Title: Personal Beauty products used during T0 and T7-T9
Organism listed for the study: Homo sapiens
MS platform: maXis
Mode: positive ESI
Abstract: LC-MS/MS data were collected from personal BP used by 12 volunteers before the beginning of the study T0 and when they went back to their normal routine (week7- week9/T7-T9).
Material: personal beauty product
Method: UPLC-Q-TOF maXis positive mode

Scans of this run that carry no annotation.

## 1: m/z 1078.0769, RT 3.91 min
109.1073 = 19; 157.0821 = 100; 158.0836 = 18; 319.9366 = 16; 323.0948 = 16; 561.0407 = 14; 604.7284 = 12; 941.2874 = 14; 944.9688 = 12; 989.0746 = 12.

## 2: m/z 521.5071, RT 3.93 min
183.0988 = 51; 199.1259 = 50; 325.9598 = 55; 352.8303 = 52; 397.2174 = 45; 454.9922 = 53; 485.0983 = 56; 498.4914 = 100; 498.9886 = 47; 509.0169 = 56.

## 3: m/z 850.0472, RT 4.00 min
248.9179 = 37; 334.9765 = 32; 391.7845 = 35; 431.9522 = 45; 521.9573 = 45; 674.0948 = 47; 743.2429 = 39; 772.6317 = 39; 807.9993 = 100; 810.0022 = 34.

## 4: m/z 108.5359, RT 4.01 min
87.0003 = 33; 90.6840 = 6; 90.9454 = 32; 96.4308 = 34; 96.5383 = 13; 97.4173 = 6; 97.5134 = 25; 98.5123 = 100; 99.5122 = 40.

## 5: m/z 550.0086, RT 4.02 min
133.0852 = 51; 239.0867 = 54; 338.1273 = 53; 339.9832 = 59; 368.9733 = 56; 433.9582 = 58; 520.0013 = 55; 526.9931 = 100; 531.4924 = 92; 538.4955 = 57.

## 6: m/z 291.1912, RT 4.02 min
125.0504 = 40; 127.0748 = 32; 161.0587 = 100; 179.0727 = 59; 180.0824 = 21; 214.9208 = 48; 225.0663 = 11; 254.9127 = 32; 272.1370 = 31; 285.0941 = 28.

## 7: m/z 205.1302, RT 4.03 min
93.0524 = 53; 97.9890 = 54; 139.9814 = 30; 147.0807 = 50; 157.9802 = 43; 159.0063 = 24; 189.1139 = 43; 195.1373 = 48; 205.1283 = 100.

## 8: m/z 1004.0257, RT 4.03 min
157.0819 = 59; 228.1187 = 34; 334.8526 = 31; 717.1519 = 32; 737.8920 = 36; 764.8430 = 35; 777.1913 = 39; 943.9865 = 100; 945.0121 = 39; 1000.6560 = 32.

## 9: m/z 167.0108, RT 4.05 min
80.9367 = 49; 84.9614 = 100; 120.9802 = 30; 124.0857 = 43; 125.9880 = 31; 130.0660 = 42; 143.9999 = 41; 149.0813 = 35; 153.9606 = 34; 162.0084 = 41.

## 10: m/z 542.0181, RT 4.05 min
88.9056 = 42; 180.1143 = 46; 339.9941 = 46; 340.8634 = 44; 453.9440 = 42; 489.0335 = 50; 498.4890 = 100; 507.5080 = 79; 508.4965 = 46; 515.7757 = 57.

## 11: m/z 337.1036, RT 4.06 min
129.0545 = 32; 176.9719 = 21; 205.0861 = 15; 213.0219 = 17; 247.9995 = 19; 249.9506 = 14; 256.7600 = 19; 314.9176 = 15; 319.2825 = 18; 337.1026 = 100.

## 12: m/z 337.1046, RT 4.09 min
135.1203 = 22; 173.0534 = 17; 178.0527 = 18; 200.0246 = 24; 259.9811 = 22; 269.9475 = 24; 274.8922 = 19; 276.9528 = 27; 332.2168 = 19; 337.1041 = 100.

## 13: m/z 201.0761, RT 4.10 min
97.9891 = 93; 115.9754 = 78; 158.9587 = 100; 161.0560 = 82; 169.9579 = 39; 176.9667 = 82; 180.0131 = 19; 183.1392 = 57; 184.9489 = 67; 196.9912 = 67.

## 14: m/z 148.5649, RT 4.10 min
130.0117 = 52; 131.9296 = 100; 132.0095 = 55.

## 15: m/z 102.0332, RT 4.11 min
79.0159 = 47; 81.9972 = 14; 88.0221 = 100; 91.0279 = 14; 97.0274 = 38; 100.0325 = 32.

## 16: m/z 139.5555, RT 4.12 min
82.0278 = 89; 113.9632 = 68; 121.0262 = 100.

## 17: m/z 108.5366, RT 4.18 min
77.6689 = 9; 92.8090 = 64; 98.5105 = 100; 104.0223 = 54; 106.5209 = 50; 107.0221 = 40.

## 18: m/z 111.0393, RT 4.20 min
77.9951 = 93; 87.0030 = 100; 88.0209 = 99; 96.0097 = 48; 99.0092 = 56.

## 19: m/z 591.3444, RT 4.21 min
179.0969 = 17; 233.1322 = 15; 243.1555 = 19; 267.1689 = 16; 278.1907 = 100; 279.1931 = 21; 280.1932 = 27; 360.9603 = 12; 497.0150 = 14; 559.5168 = 13.

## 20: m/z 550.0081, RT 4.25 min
229.9178 = 45; 313.2057 = 53; 327.9946 = 40; 473.2274 = 47; 519.0062 = 54; 519.5030 = 38; 526.4931 = 76; 527.0000 = 100; 527.4915 = 47; 531.4982 = 43.

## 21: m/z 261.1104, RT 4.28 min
161.0939 = 82; 163.1899 = 66; 196.1385 = 58; 202.0175 = 69; 203.0360 = 48; 220.9578 = 55; 226.9913 = 74; 237.0563 = 51; 238.0429 = 100; 247.0833 = 78.

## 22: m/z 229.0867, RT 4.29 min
145.9330 = 47; 149.0596 = 40; 151.0382 = 100; 163.9450 = 55; 187.1318 = 58; 187.9240 = 40; 197.0472 = 64; 198.0838 = 57; 207.0612 = 49; 229.0891 = 63.

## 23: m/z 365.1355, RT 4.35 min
98.9874 = 64; 188.9199 = 55; 233.0756 = 42; 306.1217 = 49; 314.9743 = 42; 319.0234 = 53; 345.1972 = 45; 353.7372 = 44; 363.1739 = 65; 365.1393 = 100.

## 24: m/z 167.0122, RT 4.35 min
84.9578 = 63; 125.9836 = 50; 138.0921 = 49; 143.9942 = 90; 150.9612 = 78; 151.0980 = 82; 158.0252 = 100.

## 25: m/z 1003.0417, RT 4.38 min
260.1286 = 25; 454.6700 = 29; 533.2586 = 34; 538.0022 = 24; 647.0266 = 24; 669.8638 = 23; 779.0048 = 29; 851.9124 = 23; 943.9940 = 100; 944.9883 = 39.

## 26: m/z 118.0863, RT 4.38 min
85.8801 = 11; 118.0863 = 100.

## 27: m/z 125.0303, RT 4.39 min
84.9340 = 82; 84.9610 = 96; 122.8592 = 97; 125.0301 = 100.

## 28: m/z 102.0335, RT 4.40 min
79.0151 = 70; 84.9596 = 26; 88.0236 = 35; 97.0272 = 100.

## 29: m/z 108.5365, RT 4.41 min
87.0021 = 10; 89.5065 = 40; 95.0284 = 18; 97.4290 = 5; 97.5134 = 29; 98.0186 = 20; 98.5108 = 100; 100.1458 = 14; 101.7136 = 8.

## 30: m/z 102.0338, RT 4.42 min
79.0149 = 31; 88.0235 = 100; 97.0292 = 88.
